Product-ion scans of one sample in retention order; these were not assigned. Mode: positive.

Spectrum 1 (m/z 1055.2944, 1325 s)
147.065 25%
149.043 10%
207.031 31%
208.031 11%
221.084 90%
222.084 18%
281.049 86%
282.051 37%
295.099 6%
341.015 46%
342.018 8%
355.068 100%
356.071 41%
415.035 21%
429.090 19%
430.084 8%
474.997 14%
504.113 7%

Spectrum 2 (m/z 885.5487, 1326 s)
119.084 23%
277.162 7%
328.186 7%
473.190 6%
475.215 4%
547.233 100%
571.152 12%
579.244 14%
606.236 28%
607.253 57%
625.452 4%
649.208 23%
689.241 13%
689.434 9%
807.322 4%
807.669 6%
885.556 14%

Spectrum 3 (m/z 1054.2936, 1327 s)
147.065 42%
207.031 50%
221.083 74%
266.999 9%
281.050 100%
295.102 19%
326.964 3%
341.017 27%
355.069 89%
369.119 4%
400.983 4%
415.032 15%
429.087 36%
503.106 4%
503.192 5%

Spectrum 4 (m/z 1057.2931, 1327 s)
147.065 67%
207.031 27%
208.031 17%
221.084 100%
222.084 33%
223.083 17%
281.050 68%
282.051 30%
295.102 16%
341.018 27%
342.018 40%
343.012 20%
355.070 50%
356.068 50%
357.068 26%
417.035 16%
430.086 20%
431.083 14%

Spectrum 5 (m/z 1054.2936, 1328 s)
117.090 5%
147.065 40%
207.031 12%
221.084 64%
265.020 4%
266.998 12%
281.050 100%
295.102 14%
326.960 8%
341.016 49%
355.068 94%
369.118 12%
415.035 23%
429.085 19%
474.989 3%

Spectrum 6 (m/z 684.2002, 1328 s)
147.066 41%
207.031 23%
221.085 51%
223.093 19%
225.160 24%
250.961 5%
267.005 14%
281.052 23%
283.277 11%
311.145 11%
341.020 100%
355.068 27%
429.091 6%

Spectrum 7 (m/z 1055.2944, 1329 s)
147.066 45%
148.067 12%
207.032 23%
221.084 85%
266.996 13%
281.050 71%
282.047 13%
295.100 15%
296.101 16%
341.016 19%
342.021 13%
355.069 100%
356.071 36%
401.981 12%
415.033 10%
416.037 13%
429.088 23%
430.089 16%

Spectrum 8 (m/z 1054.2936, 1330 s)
147.064 18%
207.031 25%
221.085 58%
267.000 13%
281.049 83%
295.102 10%
341.017 28%
355.068 100%
369.124 4%
400.989 6%
415.034 18%
429.089 19%
474.997 4%
489.054 6%
503.106 4%

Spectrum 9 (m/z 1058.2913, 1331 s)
147.065 50%
149.063 28%
207.028 22%
208.026 31%
209.031 44%
221.085 80%
222.083 94%
223.079 28%
224.081 23%
281.049 100%
282.051 41%
283.045 65%
342.018 27%
343.017 69%
355.068 24%
356.069 57%
357.065 85%
433.090 33%

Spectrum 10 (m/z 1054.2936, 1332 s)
137.131 8%
147.065 30%
207.031 35%
221.085 83%
263.167 3%
267.000 9%
281.049 93%
295.103 13%
326.964 9%
341.017 32%
355.068 100%
369.119 3%
400.984 14%
415.034 30%
429.089 27%
489.057 4%
503.106 14%
577.117 8%

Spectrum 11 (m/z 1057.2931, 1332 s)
147.065 64%
207.030 30%
208.036 34%
221.084 100%
222.083 67%
223.079 59%
281.051 52%
282.051 37%
283.050 19%
284.046 14%
307.151 20%
328.967 24%
341.016 34%
344.017 17%
355.069 58%
356.071 58%
357.066 38%
431.087 20%

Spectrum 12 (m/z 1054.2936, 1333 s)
147.066 34%
207.031 36%
221.084 92%
267.000 12%
281.050 62%
295.102 11%
341.018 17%
355.069 100%
415.034 34%
429.088 27%
503.106 10%

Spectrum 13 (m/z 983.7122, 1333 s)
175.112 10%
295.230 9%
314.281 9%
341.015 18%
485.128 6%
560.210 5%
613.492 6%
671.479 3%
685.455 6%
803.444 19%
983.709 100%

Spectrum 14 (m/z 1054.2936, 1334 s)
147.065 25%
207.031 26%
221.084 58%
266.999 16%
281.052 84%
295.100 18%
326.964 7%
341.015 25%
355.068 100%
400.975 4%
415.039 16%
429.088 39%
489.061 4%
503.104 11%
577.125 5%

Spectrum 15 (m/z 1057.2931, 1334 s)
147.065 60%
148.064 18%
207.031 27%
221.083 100%
222.083 48%
223.078 12%
281.049 58%
282.049 48%
283.050 20%
295.102 33%
296.103 15%
341.018 35%
342.018 12%
343.012 14%
355.068 56%
356.071 64%
357.077 15%
429.087 44%

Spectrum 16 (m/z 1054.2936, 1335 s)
147.065 28%
191.070 5%
207.032 41%
221.084 98%
227.129 5%
266.998 18%
281.050 64%
295.102 15%
326.959 5%
341.016 59%
355.070 100%
369.119 11%
384.947 3%
400.985 6%
415.033 22%
429.088 14%
489.050 6%
503.103 9%

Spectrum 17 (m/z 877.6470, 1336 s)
109.063 11%
137.131 19%
212.155 12%
283.020 3%
309.215 9%
327.208 13%
463.264 8%
481.271 6%
569.558 11%
877.645 100%

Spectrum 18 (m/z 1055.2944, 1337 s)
147.065 29%
207.031 29%
208.032 19%
221.084 100%
222.083 28%
281.048 73%
282.048 15%
295.103 13%
296.104 10%
341.016 48%
342.018 21%
355.068 81%
356.069 45%
415.035 19%
416.036 10%
429.087 17%
430.090 9%
578.130 5%

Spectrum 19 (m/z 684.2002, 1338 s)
139.142 13%
147.062 11%
195.095 12%
207.031 49%
221.085 41%
264.167 13%
265.020 12%
268.979 9%
281.053 17%
324.986 20%
341.015 100%
355.068 13%
408.326 12%
594.460 8%
596.359 8%

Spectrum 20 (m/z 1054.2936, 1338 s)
147.065 23%
196.111 7%
207.031 32%
221.083 67%
277.218 4%
281.050 65%
295.101 19%
339.039 7%
341.017 60%
355.069 100%
400.982 4%
415.034 22%
429.088 23%
474.997 3%
489.060 5%
503.103 8%
549.024 4%
563.067 4%

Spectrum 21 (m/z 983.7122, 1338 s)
227.125 20%
277.213 32%
617.506 22%
671.479 11%
685.471 11%
895.739 4%
983.710 100%

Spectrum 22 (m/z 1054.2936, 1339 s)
147.065 34%
165.091 3%
207.029 15%
221.084 78%
266.999 6%
281.051 71%
282.046 3%
295.100 9%
326.970 6%
341.016 30%
355.069 100%
415.036 9%
429.091 25%
460.952 3%
503.106 6%

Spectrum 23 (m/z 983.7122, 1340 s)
113.061 6%
113.132 14%
147.066 4%
222.083 6%
283.053 1%
291.194 10%
324.985 12%
343.010 7%
357.057 5%
375.252 11%
614.486 6%
671.479 6%
720.420 6%
983.709 100%

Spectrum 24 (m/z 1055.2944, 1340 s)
147.065 57%
207.031 67%
208.031 18%
221.085 92%
222.084 41%
281.050 100%
282.052 23%
295.101 15%
296.105 16%
341.017 64%
342.018 37%
355.069 95%
356.069 41%
415.033 21%
429.085 24%
430.084 17%
503.105 20%
504.106 16%

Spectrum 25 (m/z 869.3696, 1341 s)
101.058 5%
119.084 100%
150.138 17%
181.085 11%
222.081 6%
247.143 15%
263.087 10%
277.153 18%
319.222 6%
325.173 12%
333.127 7%
380.207 19%
402.216 9%
443.267 12%
633.214 13%
648.433 15%
673.245 15%
869.364 20%

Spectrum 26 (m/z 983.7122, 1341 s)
111.114 16%
113.098 6%
126.975 13%
155.144 8%
261.217 8%
278.220 14%
282.047 20%
357.080 9%
365.114 7%
540.384 3%
543.335 4%
621.542 7%
671.479 14%
671.649 6%
895.799 2%
908.612 11%
983.710 100%

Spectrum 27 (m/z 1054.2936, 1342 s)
147.065 54%
207.031 46%
221.084 78%
255.119 7%
266.998 14%
281.051 100%
295.103 13%
299.056 4%
326.964 4%
341.015 46%
355.069 80%
369.114 13%
400.989 8%
415.036 16%
429.089 27%
460.949 6%
489.054 14%
503.106 9%

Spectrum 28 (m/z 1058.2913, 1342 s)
147.067 33%
207.030 27%
221.085 100%
223.079 34%
281.049 35%
282.051 9%
329.959 16%
343.016 10%
344.021 10%
355.068 60%
356.070 33%
357.065 49%
358.069 21%
372.105 8%
400.982 7%
431.085 31%
432.093 13%
503.107 11%

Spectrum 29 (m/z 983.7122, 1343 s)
122.031 4%
215.177 24%
237.153 14%
246.229 9%
263.233 11%
321.207 4%
356.072 17%
358.071 7%
539.396 5%
635.513 15%
671.472 14%
685.445 6%
983.710 100%

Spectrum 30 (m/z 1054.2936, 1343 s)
147.065 27%
205.050 5%
207.031 39%
221.084 79%
248.987 4%
266.999 4%
281.051 80%
295.105 22%
326.964 5%
341.016 62%
355.070 100%
400.976 3%
415.038 14%
429.087 30%
443.139 4%
447.214 3%
449.177 4%
503.100 8%

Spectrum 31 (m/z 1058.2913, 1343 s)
148.067 30%
149.059 23%
207.033 61%
208.033 21%
221.081 100%
222.083 28%
223.080 44%
266.999 27%
281.049 73%
282.052 79%
283.049 61%
341.017 28%
355.067 48%
356.069 36%
357.067 88%
358.064 22%
415.036 24%
431.086 23%

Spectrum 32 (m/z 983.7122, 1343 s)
119.049 10%
220.105 14%
221.116 6%
222.083 19%
445.100 6%
647.487 4%
663.396 6%
671.479 20%
685.454 20%
966.667 3%
983.713 100%

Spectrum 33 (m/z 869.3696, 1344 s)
101.096 4%
111.078 8%
119.085 100%
159.082 8%
263.082 14%
315.115 12%
333.119 7%
341.129 13%
375.214 6%
395.236 10%
405.162 9%
553.380 4%
633.213 12%
751.291 4%
791.315 4%
869.357 9%

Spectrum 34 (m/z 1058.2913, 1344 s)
207.030 27%
208.028 26%
221.086 81%
222.087 30%
223.079 32%
281.051 25%
282.055 29%
283.047 32%
284.047 29%
297.104 16%
342.017 51%
355.068 72%
357.065 100%
359.062 22%
417.042 19%
419.242 20%
670.190 21%
887.563 18%

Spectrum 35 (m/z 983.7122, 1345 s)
107.966 6%
181.045 8%
245.227 3%
267.002 3%
277.207 13%
282.045 9%
317.211 5%
333.239 14%
429.087 4%
625.551 7%
671.488 15%
983.711 100%

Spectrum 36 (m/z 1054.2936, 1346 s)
147.065 30%
161.130 3%
207.032 22%
221.084 64%
266.999 13%
281.051 72%
295.101 13%
326.965 4%
341.018 30%
355.069 100%
400.984 9%
415.033 9%
429.088 34%
475.005 7%
489.051 4%
503.111 6%

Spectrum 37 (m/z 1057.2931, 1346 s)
147.065 35%
149.068 23%
207.030 28%
221.085 57%
222.084 92%
223.083 36%
281.052 100%
282.052 49%
283.049 36%
341.015 31%
343.016 17%
355.069 76%
356.071 57%
357.068 54%
417.035 35%
430.090 19%
431.084 21%
432.081 24%

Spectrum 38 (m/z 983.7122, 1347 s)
139.073 11%
150.065 8%
183.135 23%
268.000 13%
277.215 23%
335.224 3%
341.296 15%
430.090 20%
529.276 17%
547.304 8%
657.497 22%
671.474 34%
685.464 6%
898.452 15%
935.689 9%
983.711 100%

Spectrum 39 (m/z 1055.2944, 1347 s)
147.064 45%
207.031 23%
208.034 17%
221.083 98%
222.085 27%
266.994 12%
281.050 100%
282.051 32%
341.017 42%
342.015 15%
355.068 84%
356.068 55%
400.987 9%
415.037 20%
416.029 11%
429.086 24%
430.091 16%
503.108 10%

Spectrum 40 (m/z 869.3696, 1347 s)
119.084 100%
155.105 17%
263.091 6%
291.175 15%
295.147 18%
345.151 12%
365.238 7%
381.159 7%
395.230 14%
537.476 10%
557.191 14%
633.206 8%
673.245 15%
699.345 15%

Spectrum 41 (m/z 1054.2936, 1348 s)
147.065 59%
207.031 39%
221.084 80%
266.999 12%
281.051 75%
295.101 35%
326.964 4%
341.016 40%
355.069 100%
369.119 14%
400.989 4%
415.034 28%
429.086 31%
460.960 3%
489.054 6%
503.121 7%

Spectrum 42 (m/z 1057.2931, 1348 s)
147.065 99%
207.031 34%
208.030 23%
221.084 67%
222.083 69%
223.084 32%
266.999 23%
281.048 55%
282.047 27%
283.049 29%
341.015 41%
343.020 21%
344.009 15%
355.069 67%
356.069 100%
357.067 37%
358.071 21%
430.090 37%

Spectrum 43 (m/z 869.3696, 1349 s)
119.085 100%
131.088 9%
215.064 9%
263.083 21%
291.169 8%
315.109 31%
317.180 13%
341.126 18%
395.223 13%
417.162 5%
457.256 14%
477.109 9%
555.171 12%
633.213 8%
673.254 11%
713.274 7%
737.341 4%
791.315 8%

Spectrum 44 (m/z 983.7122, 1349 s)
207.030 14%
222.082 5%
237.152 8%
331.091 6%
493.383 15%
595.262 11%
671.483 4%
685.464 11%
983.711 100%

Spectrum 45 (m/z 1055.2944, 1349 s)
147.065 65%
148.065 9%
207.031 33%
221.084 73%
222.087 22%
267.000 14%
281.050 95%
282.052 21%
295.100 17%
341.019 43%
342.018 13%
355.069 100%
356.070 54%
415.033 18%
416.034 17%
429.088 27%
430.087 26%
504.107 14%

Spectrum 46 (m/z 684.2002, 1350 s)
147.065 7%
149.043 22%
207.030 51%
221.085 37%
266.999 29%
281.047 42%
319.261 17%
325.074 7%
341.016 100%
355.068 24%
400.976 6%
401.315 14%
429.087 9%
439.332 12%
515.322 7%
630.607 4%

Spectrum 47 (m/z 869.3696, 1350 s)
102.089 15%
119.085 100%
130.157 10%
225.009 10%
226.985 5%
263.083 22%
337.189 17%
341.129 4%
352.071 11%
381.158 11%
393.223 7%
499.383 9%
515.138 4%
555.167 9%
612.531 5%
699.336 10%
869.366 5%

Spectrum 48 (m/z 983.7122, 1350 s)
149.093 14%
149.132 25%
209.120 17%
221.115 16%
296.235 4%
307.146 8%
337.272 9%
355.081 7%
355.287 4%
397.177 17%
484.401 10%
636.530 5%
638.654 10%
671.488 9%
685.482 7%
763.414 6%
983.710 100%

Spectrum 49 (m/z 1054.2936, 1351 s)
147.065 27%
149.043 4%
207.031 43%
221.084 91%
266.998 10%
281.050 67%
295.102 7%
326.964 6%
341.016 30%
355.068 100%
400.983 10%
415.034 15%
429.087 20%
460.940 4%
475.004 3%
503.105 10%
563.067 4%

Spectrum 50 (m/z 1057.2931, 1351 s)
147.066 62%
148.065 22%
207.030 18%
221.085 100%
222.083 32%
223.080 51%
281.050 52%
282.048 17%
283.051 51%
284.048 19%
298.100 24%
342.015 22%
355.068 99%
356.069 92%
357.067 33%
358.070 27%
416.037 27%
429.087 21%

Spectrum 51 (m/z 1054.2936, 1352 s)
118.071 4%
129.055 3%
147.064 44%
207.034 26%
221.084 59%
281.049 100%
295.101 17%
326.969 6%
341.018 46%
355.068 94%
369.117 13%
400.981 7%
415.036 17%
429.087 36%
474.997 5%
489.054 3%
503.104 12%
656.460 3%

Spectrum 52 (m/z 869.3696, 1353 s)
119.085 100%
153.096 13%
155.107 8%
245.070 19%
247.148 8%
277.155 17%
281.092 13%
343.048 9%
395.236 30%
435.210 11%
439.099 10%
459.224 11%
595.195 41%
633.224 8%
673.245 10%
699.343 15%
791.306 26%
869.376 26%

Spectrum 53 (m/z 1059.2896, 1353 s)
147.063 56%
209.025 30%
221.084 100%
268.000 25%
281.052 53%
282.056 31%
284.048 32%
285.055 46%
286.042 30%
327.965 19%
344.016 22%
355.068 21%
429.091 30%
430.091 21%
434.085 18%
455.245 23%
461.361 21%
779.495 31%

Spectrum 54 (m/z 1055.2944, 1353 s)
147.065 53%
148.069 11%
207.030 62%
208.032 18%
221.084 76%
222.084 33%
281.049 100%
282.051 21%
309.184 9%
341.015 78%
342.019 18%
355.068 98%
356.068 45%
415.034 27%
416.034 24%
429.090 29%
430.087 20%
503.108 12%

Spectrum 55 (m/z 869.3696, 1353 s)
119.084 100%
159.078 13%
197.034 7%
199.110 7%
215.045 5%
261.220 13%
263.087 9%
315.109 9%
317.186 8%
341.130 14%
375.148 9%
377.226 8%
380.207 7%
395.230 18%
465.208 8%
539.175 6%
633.214 8%
673.236 11%

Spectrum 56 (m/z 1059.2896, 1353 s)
150.061 9%
209.034 26%
221.087 16%
222.083 7%
266.996 8%
281.051 32%
282.051 30%
283.050 40%
285.043 18%
341.021 13%
342.018 21%
343.010 34%
355.067 100%
356.070 34%
357.065 59%
359.079 10%
504.112 14%
973.764 16%

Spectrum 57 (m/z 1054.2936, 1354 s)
105.069 4%
147.066 37%
164.917 7%
207.031 20%
221.084 100%
266.993 4%
281.050 86%
295.100 20%
341.016 37%
355.069 95%
356.071 3%
369.125 4%
400.982 7%
415.034 11%
429.087 34%
473.010 4%
489.059 4%
503.105 8%

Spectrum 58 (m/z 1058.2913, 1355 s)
147.065 23%
207.031 94%
221.085 100%
222.087 50%
223.078 23%
281.050 76%
282.048 79%
295.104 22%
296.104 40%
342.015 28%
343.016 44%
355.067 61%
356.065 79%
357.064 33%
358.070 23%
417.028 24%
430.091 27%
431.080 19%

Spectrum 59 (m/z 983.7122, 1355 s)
135.115 7%
192.146 14%
224.079 15%
311.267 12%
311.303 2%
341.308 11%
357.064 7%
430.090 18%
509.235 7%
537.274 7%
617.506 11%
983.714 100%

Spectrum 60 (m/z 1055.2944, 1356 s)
147.064 36%
207.031 44%
208.032 19%
221.084 88%
222.083 30%
266.997 25%
281.051 70%
282.051 44%
295.100 13%
296.105 11%
341.015 37%
342.015 14%
355.069 100%
356.071 14%
415.033 9%
416.039 12%
429.084 16%
430.090 18%

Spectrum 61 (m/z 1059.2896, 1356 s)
147.065 20%
208.031 63%
221.085 83%
222.083 100%
223.084 31%
282.058 29%
283.053 50%
284.040 20%
313.163 27%
342.012 45%
343.016 37%
416.033 17%
431.085 24%
432.086 27%
505.108 25%
507.107 16%
718.445 27%
995.543 19%

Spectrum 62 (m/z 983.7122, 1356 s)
115.074 22%
147.117 5%
221.085 7%
229.145 3%
267.269 8%
283.050 18%
289.208 10%
296.104 7%
451.374 14%
456.377 19%
636.507 10%
671.470 9%
685.445 3%
822.573 23%
983.709 100%

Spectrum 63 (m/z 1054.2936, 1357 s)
147.066 53%
207.030 27%
213.068 3%
221.084 100%
266.997 4%
281.051 75%
295.101 16%
324.986 6%
326.964 4%
341.016 43%
355.069 100%
369.120 6%
415.035 16%
429.087 34%
460.945 3%
475.004 5%
489.054 7%
503.104 16%

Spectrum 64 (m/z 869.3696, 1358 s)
119.085 100%
139.077 11%
163.148 5%
173.096 20%
192.175 19%
223.052 15%
277.163 10%
317.193 9%
359.142 5%
385.150 8%
385.218 23%
395.232 23%
396.241 13%
539.173 10%
633.232 17%
673.253 6%
751.299 7%

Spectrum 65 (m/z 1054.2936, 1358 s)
121.099 3%
147.065 33%
207.031 25%
221.083 70%
267.001 14%
281.050 55%
295.099 6%
341.016 22%
355.068 100%
415.036 10%
429.086 16%
489.054 3%
503.109 8%

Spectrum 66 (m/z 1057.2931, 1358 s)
147.064 70%
207.034 21%
208.033 25%
209.028 32%
221.083 52%
222.087 62%
281.050 100%
282.052 28%
295.100 19%
341.018 25%
355.069 63%
356.069 56%
357.068 32%
358.070 22%
415.038 31%
416.037 23%
429.088 29%
431.087 19%

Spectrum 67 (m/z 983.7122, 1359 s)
105.069 11%
221.085 20%
331.184 12%
341.015 26%
342.016 20%
417.028 8%
418.038 3%
590.481 29%
789.439 11%
983.716 100%

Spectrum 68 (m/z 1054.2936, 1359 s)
147.065 30%
149.043 5%
207.031 22%
221.084 91%
266.995 7%
281.051 53%
295.101 15%
326.965 7%
335.256 4%
341.016 45%
355.069 100%
369.119 8%
400.987 5%
415.034 27%
429.088 32%
866.659 4%

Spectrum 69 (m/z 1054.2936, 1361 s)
147.065 48%
193.163 6%
207.031 46%
209.080 5%
221.084 82%
266.999 15%
281.050 98%
295.102 23%
326.963 15%
341.015 44%
355.070 100%
369.117 8%
415.035 38%
429.089 62%
460.952 7%
474.998 5%
489.054 12%
503.105 18%

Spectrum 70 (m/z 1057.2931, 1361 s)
147.065 28%
207.030 17%
221.085 59%
222.088 37%
223.079 35%
269.004 17%
281.049 100%
283.045 43%
295.103 20%
342.013 18%
343.018 19%
355.069 62%
356.073 36%
357.072 31%
415.032 18%
417.032 21%
429.086 23%
430.083 14%

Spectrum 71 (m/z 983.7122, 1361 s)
155.105 27%
278.226 5%
281.053 17%
335.211 7%
369.263 9%
525.326 3%
685.464 26%
751.376 8%
754.370 14%
807.561 12%
983.710 100%

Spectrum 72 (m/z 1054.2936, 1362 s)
147.065 31%
207.031 38%
221.085 95%
223.058 4%
266.998 15%
281.050 87%
295.102 14%
326.963 8%
341.016 69%
355.069 100%
369.123 4%
400.982 3%
415.039 29%
429.088 37%
475.001 8%
503.107 16%

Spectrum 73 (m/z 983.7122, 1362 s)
147.064 10%
177.034 2%
283.049 9%
295.224 8%
310.237 12%
389.341 7%
431.195 9%
671.488 5%
983.712 100%

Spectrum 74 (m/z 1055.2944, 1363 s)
147.066 55%
207.031 42%
208.029 7%
221.084 81%
222.083 16%
266.999 9%
281.050 84%
282.052 36%
295.101 20%
341.018 13%
342.018 32%
355.069 100%
356.070 37%
400.982 6%
415.033 16%
416.037 19%
429.086 26%
430.089 17%

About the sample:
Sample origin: Oldenlandia diffusa
Mass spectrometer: 6545 Q-TOF LC/MS
Preparation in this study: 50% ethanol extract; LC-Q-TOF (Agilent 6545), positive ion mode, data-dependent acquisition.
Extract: 50% ethanol
Material: herbal medicine (traditional Chinese medicine) extract
Project: TCM BHSSC 50% EtOH extract Positive ion data
